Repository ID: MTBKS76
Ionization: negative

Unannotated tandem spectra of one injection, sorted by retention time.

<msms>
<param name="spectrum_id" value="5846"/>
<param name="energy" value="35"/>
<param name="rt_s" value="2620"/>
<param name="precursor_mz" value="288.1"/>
<mz_array>125.0 135.0 150.9 152.0 218.8 220.1 220.9 269.0</mz_array>
<intensity_array>31 23 999 79 145 23 129 22</intensity_array>
</msms>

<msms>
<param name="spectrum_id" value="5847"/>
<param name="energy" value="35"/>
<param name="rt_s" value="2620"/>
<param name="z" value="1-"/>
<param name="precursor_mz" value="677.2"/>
<mz_array>353.0 404.1 497.0 515.0 516.1 555.0 629.7 630.9</mz_array>
<intensity_array>43 51 42 999 230 65 24 27</intensity_array>
</msms>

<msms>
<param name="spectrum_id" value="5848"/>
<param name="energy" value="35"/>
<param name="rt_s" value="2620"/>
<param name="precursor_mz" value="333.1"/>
<mz_array>275.0 287.0 288.1</mz_array>
<intensity_array>34 999 56</intensity_array>
</msms>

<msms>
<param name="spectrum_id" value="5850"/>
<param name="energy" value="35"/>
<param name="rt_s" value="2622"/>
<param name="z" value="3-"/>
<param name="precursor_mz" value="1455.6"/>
<mz_array>1401.9 1404.7 1410.9 1412.0 1413.2 1415.9 1416.7 1417.9 1419.5 1421.5 1422.3 1423.1 1425.9 1427.1 1428.2 1429.2 1431.8 1432.8 1433.6 1434.3 1435.3 1437.4</mz_array>
<intensity_array>240 222 240 343 364 238 820 495 298 304 507 671 330 999 685 450 237 519 690 846 338 197</intensity_array>
</msms>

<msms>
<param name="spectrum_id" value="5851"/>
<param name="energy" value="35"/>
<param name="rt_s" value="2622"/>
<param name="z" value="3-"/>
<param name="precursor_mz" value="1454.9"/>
<mz_array>1405.5 1410.8 1412.5 1413.3 1415.8 1416.8 1417.9 1418.8 1419.6 1421.6 1422.5 1423.5 1426.0 1427.1 1428.1 1429.3 1431.6 1432.4 1433.4 1434.2 1434.8 1437.4</mz_array>
<intensity_array>289 217 300 382 305 708 214 396 192 218 905 307 319 860 566 354 265 416 999 570 287 206</intensity_array>
</msms>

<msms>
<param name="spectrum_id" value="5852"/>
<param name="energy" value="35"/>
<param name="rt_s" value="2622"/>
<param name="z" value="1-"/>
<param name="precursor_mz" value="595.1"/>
<mz_array>206.9 271.1 303.9 323.1 324.2 347.1 433.1 434.2 509.1 511.1 512.2 524.9 526.9 528.0 536.0 546.8 547.5 548.2 548.9 550.0 551.2 552.0</mz_array>
<intensity_array>31 267 44 440 72 34 999 144 34 224 74 95 335 66 63 68 48 40 67 61 395 92</intensity_array>
</msms>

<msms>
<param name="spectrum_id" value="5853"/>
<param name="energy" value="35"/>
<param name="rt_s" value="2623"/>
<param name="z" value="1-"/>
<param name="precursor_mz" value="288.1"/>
<mz_array>124.9 135.0 150.9 151.9 218.9 220.9 228.8 269.1</mz_array>
<intensity_array>35 25 999 82 216 145 33 35</intensity_array>
</msms>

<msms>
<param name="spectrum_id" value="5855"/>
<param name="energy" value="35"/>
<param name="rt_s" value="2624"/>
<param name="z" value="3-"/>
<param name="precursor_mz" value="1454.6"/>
<mz_array>1400.2 1401.8 1407.6 1411.5 1412.6 1415.6 1416.4 1417.4 1418.5 1420.6 1421.7 1422.5 1423.3 1424.0 1426.6 1427.5 1428.4 1429.4 1432.4 1433.2 1434.0 1434.8</mz_array>
<intensity_array>196 277 171 287 426 280 683 200 396 161 246 633 285 155 456 700 353 395 413 307 999 369</intensity_array>
</msms>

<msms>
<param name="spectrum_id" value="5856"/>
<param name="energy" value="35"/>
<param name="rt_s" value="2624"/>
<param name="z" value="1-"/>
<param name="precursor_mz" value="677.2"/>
<mz_array>306.0 404.0 497.0 515.0 516.0 555.1 555.9 573.2 657.7</mz_array>
<intensity_array>20 71 44 999 230 79 36 21 58</intensity_array>
</msms>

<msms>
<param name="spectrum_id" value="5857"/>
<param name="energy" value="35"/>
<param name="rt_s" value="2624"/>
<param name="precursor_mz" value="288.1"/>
<mz_array>106.8 125.0 150.9 152.0 218.8 219.8 220.8 228.9 230.9 269.1</mz_array>
<intensity_array>22 31 999 87 263 20 140 36 22 36</intensity_array>
</msms>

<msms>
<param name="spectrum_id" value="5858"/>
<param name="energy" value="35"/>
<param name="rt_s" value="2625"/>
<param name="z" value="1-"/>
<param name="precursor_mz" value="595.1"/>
<mz_array>207.0 270.9 304.2 323.0 324.0 433.0 434.2 452.0 452.9 511.1 524.8 525.8 526.8 527.7 535.3 546.9 547.9 549.0 549.8 551.1 552.0 574.6</mz_array>
<intensity_array>84 300 66 439 101 999 186 78 53 268 71 86 232 78 122 260 85 136 82 444 142 58</intensity_array>
</msms>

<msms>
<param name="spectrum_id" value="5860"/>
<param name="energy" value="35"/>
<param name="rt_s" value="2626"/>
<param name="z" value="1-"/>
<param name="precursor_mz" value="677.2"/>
<mz_array>306.0 353.1 404.1 497.2 515.0 516.1 555.0 556.0 657.1 658.0</mz_array>
<intensity_array>36 23 54 24 999 282 62 38 21 24</intensity_array>
</msms>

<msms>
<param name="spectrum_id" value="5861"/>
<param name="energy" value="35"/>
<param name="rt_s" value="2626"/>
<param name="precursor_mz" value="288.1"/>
<mz_array>125.0 150.9 152.0 218.8 219.9 220.9 228.7 230.9 268.9</mz_array>
<intensity_array>33 999 62 271 23 178 43 33 27</intensity_array>
</msms>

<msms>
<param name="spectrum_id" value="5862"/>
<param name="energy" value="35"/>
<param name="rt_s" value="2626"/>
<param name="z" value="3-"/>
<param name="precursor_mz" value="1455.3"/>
<mz_array>1401.2 1406.9 1411.0 1412.5 1413.4 1414.4 1416.2 1416.9 1418.1 1419.2 1421.9 1422.7 1423.5 1425.4 1426.4 1427.2 1428.0 1429.0 1431.9 1432.8 1433.7 1434.5</mz_array>
<intensity_array>290 347 288 310 251 298 488 625 356 345 680 819 639 310 746 766 787 712 441 908 999 895</intensity_array>
</msms>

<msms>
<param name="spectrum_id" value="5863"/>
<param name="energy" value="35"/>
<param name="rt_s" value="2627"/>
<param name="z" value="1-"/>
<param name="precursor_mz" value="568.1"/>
<mz_array>207.0 218.9 278.9 304.1 347.3 347.9 348.9 432.8 498.6 499.8 508.2 510.9 520.9 521.7 522.9 545.0 548.9</mz_array>
<intensity_array>183 21 42 128 43 999 60 24 25 29 29 27 75 35 32 55 33</intensity_array>
</msms>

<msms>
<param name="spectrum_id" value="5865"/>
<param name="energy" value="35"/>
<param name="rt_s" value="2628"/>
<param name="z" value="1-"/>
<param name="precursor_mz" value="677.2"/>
<mz_array>353.1 404.1 497.0 515.0 516.1 555.1 658.0 659.1</mz_array>
<intensity_array>29 86 40 999 252 76 32 21</intensity_array>
</msms>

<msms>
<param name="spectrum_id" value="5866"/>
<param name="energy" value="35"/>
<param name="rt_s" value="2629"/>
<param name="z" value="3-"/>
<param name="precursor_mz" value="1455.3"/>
<mz_array>1402.0 1412.6 1413.3 1415.1 1416.1 1416.9 1417.7 1419.1 1420.0 1421.1 1422.0 1422.8 1423.6 1426.6 1427.6 1428.4 1429.2 1431.6 1432.7 1433.9 1434.9 1437.5</mz_array>
<intensity_array>273 296 202 217 374 431 172 324 165 189 314 503 155 482 703 416 180 224 397 999 417 149</intensity_array>
</msms>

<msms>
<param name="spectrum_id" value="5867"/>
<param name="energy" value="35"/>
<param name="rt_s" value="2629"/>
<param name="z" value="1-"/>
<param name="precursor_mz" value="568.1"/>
<mz_array>206.9 218.9 278.8 304.1 305.0 329.3 347.7 349.0 413.9 481.0 499.7 500.7 520.9 522.0 523.0 545.0 548.8 558.3</mz_array>
<intensity_array>216 29 43 169 32 26 999 70 30 39 32 26 41 104 47 64 20 23</intensity_array>
</msms>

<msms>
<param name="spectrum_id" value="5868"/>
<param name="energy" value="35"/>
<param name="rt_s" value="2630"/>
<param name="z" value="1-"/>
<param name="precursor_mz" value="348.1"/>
<mz_array>206.9 207.9 290.8 291.9 304.1 305.0</mz_array>
<intensity_array>999 124 306 31 986 196</intensity_array>
</msms>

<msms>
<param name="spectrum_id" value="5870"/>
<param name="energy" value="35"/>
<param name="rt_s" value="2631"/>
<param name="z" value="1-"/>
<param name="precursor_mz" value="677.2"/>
<mz_array>404.0 496.9 515.0 516.1 555.1</mz_array>
<intensity_array>42 39 999 232 25</intensity_array>
</msms>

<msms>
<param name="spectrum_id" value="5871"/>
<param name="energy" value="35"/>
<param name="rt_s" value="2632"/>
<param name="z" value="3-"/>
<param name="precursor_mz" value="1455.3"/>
<mz_array>1405.7 1411.4 1412.5 1413.5 1414.7 1416.1 1417.0 1418.0 1419.0 1420.0 1421.9 1422.6 1423.4 1426.1 1426.8 1427.6 1428.4 1429.1 1431.9 1432.8 1433.8 1434.5</mz_array>
<intensity_array>162 367 373 195 170 432 616 253 380 183 360 594 326 266 240 999 181 503 180 442 794 286</intensity_array>
</msms>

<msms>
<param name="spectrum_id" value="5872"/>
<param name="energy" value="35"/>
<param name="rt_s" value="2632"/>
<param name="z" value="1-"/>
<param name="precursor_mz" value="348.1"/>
<mz_array>207.0 208.1 290.8 304.0 305.0</mz_array>
<intensity_array>962 125 286 999 186</intensity_array>
</msms>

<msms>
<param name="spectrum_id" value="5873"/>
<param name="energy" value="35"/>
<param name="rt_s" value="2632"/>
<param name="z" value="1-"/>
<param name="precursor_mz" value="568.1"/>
<mz_array>207.0 218.9 304.1 347.8 348.8 416.8 432.8 499.0 500.6 508.6 520.8 521.8 535.7 543.3 544.9 549.9</mz_array>
<intensity_array>149 39 220 999 66 32 33 32 63 74 77 99 28 23 32 27</intensity_array>
</msms>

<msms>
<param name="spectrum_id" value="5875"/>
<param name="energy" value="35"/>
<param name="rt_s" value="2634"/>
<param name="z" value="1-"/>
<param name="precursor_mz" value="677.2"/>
<mz_array>353.1 497.0 515.0 516.1</mz_array>
<intensity_array>24 44 999 210</intensity_array>
</msms>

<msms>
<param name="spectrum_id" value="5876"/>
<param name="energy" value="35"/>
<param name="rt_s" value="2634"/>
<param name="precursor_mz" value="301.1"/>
<mz_array>270.2 271.0 283.0 284.0</mz_array>
<intensity_array>63 99 999 137</intensity_array>
</msms>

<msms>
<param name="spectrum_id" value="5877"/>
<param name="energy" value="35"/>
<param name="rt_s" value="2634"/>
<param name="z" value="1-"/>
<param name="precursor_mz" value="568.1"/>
<mz_array>207.0 219.1 301.0 304.2 347.9 349.0 464.6 483.9 498.8 508.9 510.9 521.0 521.8 545.1</mz_array>
<intensity_array>152 44 23 129 999 60 26 32 26 36 48 47 51 56</intensity_array>
</msms>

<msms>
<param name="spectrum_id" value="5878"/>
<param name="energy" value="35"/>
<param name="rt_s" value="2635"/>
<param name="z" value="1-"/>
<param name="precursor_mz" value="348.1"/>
<mz_array>206.9 208.0 209.1 290.8 291.9 292.9 304.0 305.0 306.1</mz_array>
<intensity_array>985 125 21 283 27 40 999 205 21</intensity_array>
</msms>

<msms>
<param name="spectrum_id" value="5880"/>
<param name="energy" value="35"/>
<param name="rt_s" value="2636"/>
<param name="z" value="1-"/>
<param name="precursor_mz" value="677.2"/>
<mz_array>353.1 496.9 514.9 516.1 573.1</mz_array>
<intensity_array>20 38 999 225 26</intensity_array>
</msms>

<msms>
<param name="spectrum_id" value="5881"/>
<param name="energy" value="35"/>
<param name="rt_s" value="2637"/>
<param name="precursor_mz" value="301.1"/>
<mz_array>270.0 271.0 282.9 284.1</mz_array>
<intensity_array>46 107 999 132</intensity_array>
</msms>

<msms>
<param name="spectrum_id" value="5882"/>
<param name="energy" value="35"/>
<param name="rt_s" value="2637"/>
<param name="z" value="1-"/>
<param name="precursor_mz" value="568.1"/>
<mz_array>207.0 218.9 304.2 347.9 349.1 498.9 508.8 520.7 521.8 544.0 545.3 548.5</mz_array>
<intensity_array>220 62 141 999 27 30 31 37 77 42 61 20</intensity_array>
</msms>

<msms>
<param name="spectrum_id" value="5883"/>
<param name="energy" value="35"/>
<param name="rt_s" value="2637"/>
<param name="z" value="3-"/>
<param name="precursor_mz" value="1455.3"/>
<mz_array>1095.9 1390.6 1407.2 1408.4 1412.2 1413.1 1415.8 1416.7 1419.4 1420.4 1421.5 1422.2 1423.1 1426.2 1427.0 1427.8 1428.7 1432.6 1433.6 1434.6 1435.4 1437.4</mz_array>
<intensity_array>186 222 258 201 310 280 486 543 316 189 239 528 600 261 685 641 586 517 999 556 189 233</intensity_array>
</msms>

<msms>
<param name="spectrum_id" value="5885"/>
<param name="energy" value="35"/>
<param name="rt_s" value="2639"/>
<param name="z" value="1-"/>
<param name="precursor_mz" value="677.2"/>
<mz_array>497.0 515.0 516.1</mz_array>
<intensity_array>37 999 230</intensity_array>
</msms>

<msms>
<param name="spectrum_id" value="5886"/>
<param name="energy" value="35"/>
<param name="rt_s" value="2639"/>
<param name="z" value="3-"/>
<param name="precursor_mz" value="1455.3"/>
<mz_array>1401.8 1404.4 1406.5 1407.8 1410.2 1411.3 1412.6 1415.8 1416.8 1418.0 1418.9 1419.5 1421.5 1422.4 1423.4 1426.6 1427.3 1428.2 1429.3 1432.3 1433.4 1434.4</mz_array>
<intensity_array>191 138 166 207 303 207 299 261 583 188 142 198 279 634 459 339 396 633 221 204 574 999</intensity_array>
</msms>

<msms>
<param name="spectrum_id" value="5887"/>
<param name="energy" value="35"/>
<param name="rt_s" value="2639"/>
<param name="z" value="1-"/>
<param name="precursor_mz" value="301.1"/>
<mz_array>270.1 271.1 283.0 284.0</mz_array>
<intensity_array>70 102 999 126</intensity_array>
</msms>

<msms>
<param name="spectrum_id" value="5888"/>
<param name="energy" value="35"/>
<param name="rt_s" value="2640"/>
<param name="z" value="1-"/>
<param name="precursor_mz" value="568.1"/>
<mz_array>207.0 304.0 347.9 348.9 432.7 498.9 501.0 520.6 521.7 522.8 544.6</mz_array>
<intensity_array>143 119 999 32 23 27 27 72 97 54 27</intensity_array>
</msms>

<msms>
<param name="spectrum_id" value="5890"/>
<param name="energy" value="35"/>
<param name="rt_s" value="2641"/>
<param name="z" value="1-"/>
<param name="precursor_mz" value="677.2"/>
<mz_array>489.1 497.0 515.0 516.0 630.9</mz_array>
<intensity_array>23 31 999 212 21</intensity_array>
</msms>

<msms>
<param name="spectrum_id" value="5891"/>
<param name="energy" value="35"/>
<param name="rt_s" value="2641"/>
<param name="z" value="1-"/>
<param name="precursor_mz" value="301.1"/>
<mz_array>270.1 271.0 283.0 284.1</mz_array>
<intensity_array>52 114 999 147</intensity_array>
</msms>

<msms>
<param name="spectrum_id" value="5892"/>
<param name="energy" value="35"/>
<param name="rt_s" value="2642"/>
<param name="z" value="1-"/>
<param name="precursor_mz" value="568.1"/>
<mz_array>207.1 218.8 287.0 304.1 325.0 347.8 348.8 484.8 498.6 508.8 521.0 521.7 522.8 537.3 544.9 545.7 548.1 549.6</mz_array>
<intensity_array>188 20 29 151 25 999 22 25 33 41 53 53 30 26 30 31 26 27</intensity_array>
</msms>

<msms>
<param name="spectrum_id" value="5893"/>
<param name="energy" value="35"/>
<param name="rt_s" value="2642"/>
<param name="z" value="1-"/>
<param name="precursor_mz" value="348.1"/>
<mz_array>207.0 208.0 290.9 292.9 304.0 305.0</mz_array>
<intensity_array>999 122 252 20 944 176</intensity_array>
</msms>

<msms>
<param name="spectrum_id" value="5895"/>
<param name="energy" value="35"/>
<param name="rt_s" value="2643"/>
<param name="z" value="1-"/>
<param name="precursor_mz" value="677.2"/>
<mz_array>489.1 497.0 515.0 516.1 629.8</mz_array>
<intensity_array>21 45 999 233 33</intensity_array>
</msms>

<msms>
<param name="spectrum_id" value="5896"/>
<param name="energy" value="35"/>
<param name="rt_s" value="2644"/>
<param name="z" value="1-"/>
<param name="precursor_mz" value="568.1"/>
<mz_array>207.0 218.9 304.1 347.8 349.1 473.4 500.3 521.0 521.9 523.2 525.0 544.2</mz_array>
<intensity_array>165 61 181 999 31 22 35 48 62 25 24 50</intensity_array>
</msms>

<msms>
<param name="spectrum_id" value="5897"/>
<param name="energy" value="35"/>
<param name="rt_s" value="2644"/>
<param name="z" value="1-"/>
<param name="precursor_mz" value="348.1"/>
<mz_array>207.0 208.1 290.9 291.9 292.8 304.0 305.1</mz_array>
<intensity_array>999 131 267 24 54 992 195</intensity_array>
</msms>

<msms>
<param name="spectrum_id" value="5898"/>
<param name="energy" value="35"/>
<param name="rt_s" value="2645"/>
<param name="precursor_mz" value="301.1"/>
<mz_array>270.0 271.1 283.0 284.0</mz_array>
<intensity_array>63 120 999 144</intensity_array>
</msms>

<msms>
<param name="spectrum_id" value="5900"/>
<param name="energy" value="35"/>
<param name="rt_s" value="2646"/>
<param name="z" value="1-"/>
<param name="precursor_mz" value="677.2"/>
<mz_array>404.1 488.1 497.0 515.0 516.1 657.1</mz_array>
<intensity_array>30 21 22 999 226 23</intensity_array>
</msms>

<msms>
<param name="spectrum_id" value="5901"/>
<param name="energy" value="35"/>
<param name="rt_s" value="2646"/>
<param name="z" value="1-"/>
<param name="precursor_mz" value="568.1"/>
<mz_array>207.1 218.9 304.1 322.9 347.9 348.8 416.2 498.5 501.0 521.7 522.6 524.4 545.3 548.3 551.0</mz_array>
<intensity_array>150 46 176 41 999 47 26 31 41 65 29 28 27 32 23</intensity_array>
</msms>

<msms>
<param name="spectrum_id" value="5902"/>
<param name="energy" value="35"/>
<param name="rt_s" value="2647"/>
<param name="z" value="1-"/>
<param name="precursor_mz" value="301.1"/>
<mz_array>270.1 271.1 283.0 284.0</mz_array>
<intensity_array>87 113 999 149</intensity_array>
</msms>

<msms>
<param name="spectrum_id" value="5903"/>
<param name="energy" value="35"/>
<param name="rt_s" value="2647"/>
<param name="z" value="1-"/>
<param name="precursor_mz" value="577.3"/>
<mz_array>271.1 507.9 531.9 533.3 534.2</mz_array>
<intensity_array>59 23 20 999 138</intensity_array>
</msms>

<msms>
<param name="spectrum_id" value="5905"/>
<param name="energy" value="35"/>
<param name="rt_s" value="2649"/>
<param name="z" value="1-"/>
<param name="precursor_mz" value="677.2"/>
<mz_array>515.0 516.0 555.0</mz_array>
<intensity_array>999 227 49</intensity_array>
</msms>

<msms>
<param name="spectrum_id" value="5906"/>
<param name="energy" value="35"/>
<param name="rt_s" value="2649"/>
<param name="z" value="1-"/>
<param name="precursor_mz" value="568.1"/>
<mz_array>207.0 218.9 287.0 304.1 322.8 324.9 347.2 347.8 348.8 390.9 432.6 484.8 498.2 499.1 501.1 510.3 520.9 521.7 523.0 544.9 549.4 550.7</mz_array>
<intensity_array>285 33 25 245 29 40 58 999 46 26 61 26 30 23 24 28 67 52 58 41 48 21</intensity_array>
</msms>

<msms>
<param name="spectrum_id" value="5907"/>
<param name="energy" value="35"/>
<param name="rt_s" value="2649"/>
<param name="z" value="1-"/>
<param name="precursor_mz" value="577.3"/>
<mz_array>271.2 529.7 533.2 534.2</mz_array>
<intensity_array>41 20 999 88</intensity_array>
</msms>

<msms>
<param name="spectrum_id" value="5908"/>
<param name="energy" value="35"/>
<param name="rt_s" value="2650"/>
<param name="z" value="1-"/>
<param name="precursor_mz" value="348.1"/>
<mz_array>206.9 208.0 290.9 292.9 304.0 305.0</mz_array>
<intensity_array>943 137 271 32 999 195</intensity_array>
</msms>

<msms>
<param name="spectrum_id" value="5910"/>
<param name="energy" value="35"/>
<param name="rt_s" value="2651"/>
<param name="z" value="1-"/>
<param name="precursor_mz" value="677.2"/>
<mz_array>271.0 497.1 515.0 516.0 555.0 657.3</mz_array>
<intensity_array>22 38 999 285 66 26</intensity_array>
</msms>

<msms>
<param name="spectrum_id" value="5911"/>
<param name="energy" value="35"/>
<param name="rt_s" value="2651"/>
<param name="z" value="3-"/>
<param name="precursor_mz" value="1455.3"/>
<mz_array>1405.2 1406.3 1407.3 1410.4 1411.5 1412.4 1413.4 1416.3 1417.2 1419.0 1421.2 1422.2 1422.9 1426.2 1427.1 1427.9 1428.9 1429.7 1432.1 1433.1 1434.0 1435.0</mz_array>
<intensity_array>332 167 239 247 229 281 350 569 313 294 305 241 666 446 519 847 357 193 323 405 999 282</intensity_array>
</msms>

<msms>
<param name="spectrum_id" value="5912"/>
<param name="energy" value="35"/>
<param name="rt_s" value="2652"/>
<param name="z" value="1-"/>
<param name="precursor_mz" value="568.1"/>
<mz_array>207.1 218.8 271.2 304.1 347.8 348.9 432.5 500.8 508.7 520.7 521.9 522.8 523.9 549.0</mz_array>
<intensity_array>191 45 23 138 999 80 26 67 41 38 64 39 20 26</intensity_array>
</msms>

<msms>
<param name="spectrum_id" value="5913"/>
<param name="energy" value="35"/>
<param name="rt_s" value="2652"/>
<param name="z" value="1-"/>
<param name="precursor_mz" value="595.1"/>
<mz_array>206.9 271.0 272.0 304.3 323.0 324.1 433.1 451.7 452.6 524.9 525.8 526.8 527.9 530.8 535.0 536.1 547.8 549.0 549.8</mz_array>
<intensity_array>26 999 149 40 264 54 39 61 46 56 66 88 29 20 79 24 29 53 60</intensity_array>
</msms>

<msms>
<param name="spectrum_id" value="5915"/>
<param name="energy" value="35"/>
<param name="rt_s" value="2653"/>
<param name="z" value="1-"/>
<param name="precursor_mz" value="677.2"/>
<mz_array>271.1 496.8 514.9 516.0 555.0 556.0 630.9</mz_array>
<intensity_array>23 21 999 306 126 29 22</intensity_array>
</msms>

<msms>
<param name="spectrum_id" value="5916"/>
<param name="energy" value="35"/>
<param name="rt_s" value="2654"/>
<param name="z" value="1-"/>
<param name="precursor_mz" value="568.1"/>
<mz_array>207.1 219.0 304.0 347.8 432.9 501.0 510.9 519.2 520.6 521.7 522.3 544.6</mz_array>
<intensity_array>283 56 154 999 45 24 45 22 41 43 37 91</intensity_array>
</msms>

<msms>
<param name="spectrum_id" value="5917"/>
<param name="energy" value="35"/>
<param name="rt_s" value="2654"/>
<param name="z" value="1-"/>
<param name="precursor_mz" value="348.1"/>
<mz_array>206.9 208.0 209.0 290.9 291.8 293.0 304.0 305.0 306.1</mz_array>
<intensity_array>999 109 22 248 29 62 937 177 24</intensity_array>
</msms>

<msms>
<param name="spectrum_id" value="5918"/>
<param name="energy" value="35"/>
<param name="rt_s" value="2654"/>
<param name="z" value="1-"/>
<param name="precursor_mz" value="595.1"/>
<mz_array>206.9 271.0 272.0 285.0 305.1 323.0 324.0 450.9 451.8 453.0 524.8 525.9 526.8 527.8 535.0 536.0 548.1 549.2 551.1</mz_array>
<intensity_array>32 999 106 40 26 235 40 26 28 45 64 48 116 45 47 40 24 41 24</intensity_array>
</msms>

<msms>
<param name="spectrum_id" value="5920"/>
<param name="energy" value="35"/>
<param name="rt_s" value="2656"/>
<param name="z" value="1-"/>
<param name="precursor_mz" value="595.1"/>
<mz_array>271.0 272.0 304.1 323.1 324.0 433.1 450.5 452.0 524.7 525.6 526.9 535.0 549.0 550.0</mz_array>
<intensity_array>999 157 54 236 23 29 22 51 29 37 106 37 45 24</intensity_array>
</msms>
